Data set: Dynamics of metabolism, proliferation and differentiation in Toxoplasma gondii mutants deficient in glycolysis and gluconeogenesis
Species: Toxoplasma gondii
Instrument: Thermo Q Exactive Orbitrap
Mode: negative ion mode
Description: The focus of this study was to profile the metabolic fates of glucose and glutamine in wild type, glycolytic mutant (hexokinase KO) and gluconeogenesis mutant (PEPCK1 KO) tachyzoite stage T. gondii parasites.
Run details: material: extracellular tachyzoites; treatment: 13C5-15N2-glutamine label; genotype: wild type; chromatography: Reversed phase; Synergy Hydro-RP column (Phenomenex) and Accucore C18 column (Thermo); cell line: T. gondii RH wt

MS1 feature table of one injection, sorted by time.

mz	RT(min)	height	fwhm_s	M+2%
289.022	1.96	8.6e4	3	-
425.029	1.96	8.5e4	3	-
403.965	1.96	7.7e4	3	-
138.019	1.96	7.3e4	2	-
520.076	1.96	7.1e4	4	-
296.812	1.97	1.3e5	12	-
253.086	1.97	9.6e4	6	-
402.011	1.97	8.8e4	3	-
310.789	1.98	1.4e5	10	-
315.973	1.98	1.2e5	9	-
296.860	1.98	1.1e5	8	-
446.999	1.98	9.0e4	16	-
409.871	1.98	7.6e4	3	-
299.051	1.98	6.6e4	2	-
121.028	1.98	1.3e5	16	-
197.970	1.98	1.0e5	3	-
368.748	1.98	9.1e4	2	-
287.042	1.98	9.0e4	2	-
294.001	1.98	8.0e4	9	-
571.105	1.98	7.7e4	8	-
181.071	1.99	1.0e5	14	-
570.004	1.99	9.9e4	6	-
136.917	1.99	9.3e4	5	-
251.065	1.99	7.5e4	4	-
214.874	1.99	1.5e5	10	-
433.872	1.99	7.5e4	1	-
195.810	2.00	3.9e5	7	-
178.897	2.00	1.5e5	9	-
294.891	2.00	2.7e5	6	-
472.957	2.00	9.3e4	7	-
367.070	2.00	8.0e4	2	-
260.873	2.00	7.8e4	2	-
293.108	2.00	7.4e4	2	-
483.981	2.01	1.0e5	2	-
338.012	2.01	9.5e4	10	-
328.059	2.01	9.4e4	2	-
254.917	2.02	1.6e5	26	-
462.118	2.02	1.0e5	10	-
287.042	2.02	8.5e4	2	-
424.834	2.02	7.6e4	2	-
565.048	2.02	6.3e4	4	-
156.915	2.02	3.9e5	24	-
216.909	2.02	2.3e5	26	-
199.804	2.02	2.1e5	8	-
385.941	2.02	1.1e5	12	-
174.828	2.02	8.6e4	6	-
395.970	2.02	8.5e4	6	-
314.862	2.02	7.7e4	4	-
333.939	2.02	7.0e4	2	-
163.846	2.03	8.9e4	6	-
166.832	2.03	8.2e4	6	-
114.055	2.03	7.5e4	5	-
226.816	2.03	6.1e4	2	-
413.968	2.03	1.1e5	2	-
280.016	2.03	1.1e5	7	-
209.027	2.03	9.5e4	9	-
320.099	2.03	8.3e4	3	-
532.924	2.03	8.1e4	3	-
129.031	2.03	7.8e4	6	-
474.954	2.03	6.1e4	2	-
366.875	2.03	1.0e5	14	-
331.080	2.03	9.2e4	4	-
387.939	2.03	9.0e4	6	-
623.119	2.03	8.7e4	6	-
404.776	2.03	8.4e4	2	-
243.062	2.03	7.5e4	6	-
311.966	2.03	7.3e4	3	-
118.930	2.03	7.0e4	2	-
289.022	2.03	6.4e4	6	-
457.206	2.04	9.2e4	2	-
436.970	2.04	8.1e4	4	-
161.993	2.04	7.7e4	5	-
393.937	2.04	7.3e4	3	-
240.929	2.04	1.7e5	24	-
308.916	2.04	1.4e5	14	-
565.160	2.04	1.1e5	20	-
253.086	2.04	9.0e4	2	-
482.950	2.04	8.6e4	5	-
304.844	2.04	8.5e4	7	-
425.840	2.04	7.3e4	4	-
311.919	2.04	6.6e4	2	-
128.958	2.05	1.6e5	41	-
196.022	2.05	8.3e4	4	-
190.046	2.05	7.4e4	5	-
425.029	2.05	7.3e4	3	-
411.971	2.05	7.2e4	1	-
554.897	2.05	7.0e4	3	-
433.022	2.05	1.7e5	25	-
322.069	2.05	1.1e5	6	-
122.975	2.06	1.4e5	6	-
201.033	2.06	9.0e4	5	-
458.183	2.06	8.3e4	4	-
481.161	2.06	8.2e4	3	-
288.120	2.06	8.1e4	3	-
438.979	2.06	7.5e4	2	-
477.187	2.06	7.0e4	2	-
361.065	2.06	6.9e4	5	-
159.859	2.06	5.6e4	3	-
321.053	2.06	1.4e5	38	-
351.950	2.07	9.1e4	7	-
474.966	2.07	8.5e4	6	-
530.927	2.07	8.5e4	5	-
188.056	2.07	7.5e4	6	-
161.011	2.07	7.5e4	5	-
367.975	2.07	5.6e4	6	-
431.025	2.07	3.8e5	30	-
422.837	2.07	9.4e4	8	-
140.917	2.07	9.1e4	4	-
242.029	2.07	3.1e5	33	-
298.887	2.07	2.9e5	22	-
172.940	2.07	1.3e5	23	-
304.833	2.07	9.5e4	10	-
413.968	2.07	9.0e4	4	-
143.034	2.07	8.8e4	4	-
414.805	2.07	8.7e4	8	-
254.926	2.07	7.6e4	10	-
455.183	2.07	6.5e4	2	-
411.971	2.07	5.7e4	2	-
312.876	2.08	1.1e5	4	-
448.004	2.08	7.6e4	24	-
181.965	2.08	5.5e4	1	-
312.865	2.08	7.4e4	12	-
232.026	2.08	6.5e4	13	-
374.070	2.09	1.1e5	23	-
546.943	2.09	8.8e4	8	-
216.928	2.09	5.5e4	3	-
122.035	2.09	1.5e5	20	-
282.084	2.09	1.1e5	12	-
552.900	2.09	6.8e4	4	-
325.019	2.09	6.7e4	2	-
235.076	2.10	9.3e4	7	-
662.103	2.10	8.8e4	7	-
351.961	2.10	6.9e4	3	-
402.011	2.10	6.8e4	2	-
327.026	2.10	4.9e4	4	-
244.888	2.10	2.1e5	30	-
364.878	2.10	1.8e5	19	-
297.981	2.10	8.7e4	7	-
251.065	2.10	7.7e4	2	-
322.893	2.10	7.0e4	6	-
146.982	2.10	7.0e4	5	-
438.967	2.10	7.0e4	6	-
412.808	2.10	6.7e4	2	-
292.807	2.10	5.7e4	4	-
136.917	2.10	5.6e4	2	-
196.061	2.10	5.4e4	4	-
216.937	2.11	9.9e4	2	-
296.860	2.11	7.8e4	6	-
218.086	2.11	7.2e4	3	-
422.000	2.11	6.2e4	3	-
311.966	2.11	4.4e4	3	-
240.022	2.11	9.5e4	4	-
337.055	2.11	8.1e4	13	-
466.081	2.11	7.9e4	3	-
318.061	2.11	7.3e4	3	-
291.037	2.11	7.1e4	6	-
232.102	2.11	6.2e4	7	-
226.005	2.11	5.5e4	5	-
295.984	2.12	1.4e5	8	-
438.979	2.12	8.0e4	8	-
318.832	2.12	5.1e4	5	-
316.948	2.12	2.2e5	28	-
113.023	2.12	8.3e4	3	-
327.109	2.12	6.9e4	6	-
303.050	2.12	6.4e4	4	-
161.849	2.12	5.7e4	3	-
147.029	2.12	5.2e4	2	-
179.055	2.12	4.7e4	2	-
248.054	2.13	3.4e5	10	-
358.044	2.13	8.3e4	6	-
298.141	2.13	6.3e4	3	-
219.045	2.13	7.2e4	13	-
338.785	2.13	5.9e4	3	-
308.792	2.13	5.6e4	3	-
300.120	2.14	1.0e5	7	-
212.020	2.14	7.7e4	4	-
402.011	2.14	6.3e4	10	-
430.936	2.14	5.9e4	3	-
411.971	2.14	5.6e4	3	-
201.033	2.14	6.1e4	3	-
424.834	2.14	5.3e4	5	-
299.988	2.15	1.6e5	16	-
374.907	2.15	1.6e5	17	-
316.041	2.15	1.1e5	6	-
241.092	2.15	9.6e4	31	-
432.866	2.15	9.0e4	12	-
530.070	2.15	7.9e4	2	-
118.930	2.15	6.6e4	2	-
328.152	2.15	6.4e4	6	-
231.003	2.15	5.8e4	6	-
312.885	2.15	5.4e4	3	-
161.993	2.15	5.2e4	3	-
292.828	2.15	6.4e4	3	-
567.001	2.15	6.0e4	8	-
181.965	2.15	4.6e4	3	-
628.057	2.15	6.6e4	5	-
279.057	2.15	5.8e4	2	-
308.010	2.15	5.4e4	2	-
441.054	2.16	2.2e5	29	-
357.021	2.16	6.1e4	4	-
